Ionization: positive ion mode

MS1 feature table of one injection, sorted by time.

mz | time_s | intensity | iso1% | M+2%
111.026 | 7 | 1.0e1 | - | -
107.956 | 8 | 1.3e1 | - | -
102.091 | 9 | 9.1e0 | - | -
118.944 | 9 | 1.5e1 | - | -
158.006 | 9 | 1.1e1 | - | -
258.890 | 10 | 1.4e1 | - | -
135.945 | 11 | 1.6e1 | - | -
145.931 | 13 | 2.3e1 | - | -
159.967 | 13 | 9.1e0 | - | -
163.945 | 13 | 9.1e0 | - | -
186.957 | 14 | 2.9e1 | - | -
142.959 | 15 | 1.3e1 | - | -
303.894 | 16 | 1.2e1 | - | -
112.954 | 17 | 9.1e0 | - | -
128.953 | 19 | 4.2e1 | - | -
117.940 | 19 | 2.6e1 | - | -
107.952 | 19 | 1.0e1 | - | -
186.960 | 20 | 2.8e1 | - | -
145.934 | 22 | 3.4e1 | - | -
143.960 | 23 | 2.5e1 | - | -
107.948 | 25 | 9.1e0 | - | -
135.945 | 25 | 1.4e1 | - | -
111.026 | 25 | 9.6e0 | - | -
195.917 | 26 | 1.0e1 | - | -
139.964 | 28 | 1.5e1 | - | -
139.020 | 29 | 1.0e1 | - | -
112.956 | 30 | 1.1e1 | - | -
130.968 | 31 | 4.6e1 | - | -
146.938 | 31 | 1.1e1 | - | -
128.955 | 31 | 3.1e1 | - | -
135.947 | 31 | 1.9e1 | - | -
143.963 | 33 | 3.0e1 | - | -
145.932 | 33 | 2.6e1 | - | -
186.960 | 33 | 2.6e1 | - | -
114.971 | 33 | 1.0e1 | - | -
113.966 | 34 | 4.7e1 | - | -
117.936 | 34 | 2.6e1 | - | -
146.935 | 34 | 9.2e0 | - | -
128.951 | 36 | 3.7e1 | - | -
118.942 | 36 | 1.4e1 | - | -
143.959 | 38 | 2.0e1 | - | -
142.961 | 39 | 1.0e1 | - | -
186.962 | 40 | 2.2e1 | - | -
146.166 | 41 | 3.3e1 | - | -
256.941 | 42 | 5.2e1 | - | -
526.899 | 42 | 4.7e1 | - | -
100.025 | 42 | 4.2e1 | - | -
527.891 | 42 | 3.8e1 | - | -
481.851 | 42 | 2.7e1 | - | -
757.827 | 42 | 2.7e1 | - | -
152.041 | 42 | 2.5e1 | - | -
475.785 | 42 | 2.4e1 | - | -
452.902 | 42 | 2.4e1 | - | -
115.988 | 42 | 2.1e1 | - | -
186.957 | 42 | 1.6e1 | - | -
513.811 | 42 | 1.3e1 | - | -
702.787 | 43 | 4.8e1 | - | -
643.856 | 43 | 4.3e1 | - | -
133.000 | 43 | 3.8e1 | - | -
445.829 | 43 | 3.6e1 | - | -
701.790 | 43 | 3.4e1 | - | -
123.042 | 43 | 3.1e1 | - | -
296.947 | 43 | 3.0e1 | - | -
613.879 | 43 | 2.4e1 | - | -
116.988 | 43 | 2.4e1 | - | -
612.888 | 43 | 2.2e1 | - | -
130.018 | 43 | 2.1e1 | - | -
727.850 | 43 | 1.1e1 | - | -
203.981 | 43 | 1.1e1 | - | -
215.917 | 43 | 4.1e1 | - | -
301.898 | 43 | 2.9e1 | - | -
1268.431 | 46 | 5.3e1 | - | -
1024.530 | 46 | 4.1e1 | - | -
1091.471 | 47 | 5.2e1 | - | -
1528.287 | 47 | 4.2e1 | - | -
1075.494 | 47 | 4.1e1 | - | -
1167.454 | 48 | 4.6e1 | - | -
1209.430 | 48 | 4.5e1 | - | -
298.994 | 50 | 4.8e1 | - | -
204.871 | 50 | 1.8e1 | - | -
120.067 | 51 | 4.9e1 | - | -
570.830 | 51 | 2.3e1 | - | -
322.962 | 51 | 1.6e1 | - | -
598.138 | 51 | 1.3e1 | - | -
177.064 | 52 | 5.2e1 | - | -
134.046 | 52 | 4.8e1 | - | -
293.149 | 52 | 2.1e1 | - | -
471.835 | 52 | 1.5e1 | - | -
202.950 | 52 | 1.3e1 | - | -
118.089 | 52 | 2.9e1 | - | -
203.054 | 53 | 5.3e1 | - | -
159.052 | 54 | 3.6e1 | - | -
130.969 | 54 | 1.5e1 | - | -
111.045 | 56 | 5.3e1 | - | -
546.134 | 56 | 4.5e1 | - | -
708.211 | 56 | 4.4e1 | - | -
542.140 | 56 | 3.6e1 | - | -
204.086 | 56 | 3.6e1 | - | -
259.085 | 57 | 4.9e1 | - | -
506.181 | 57 | 4.4e1 | - | -
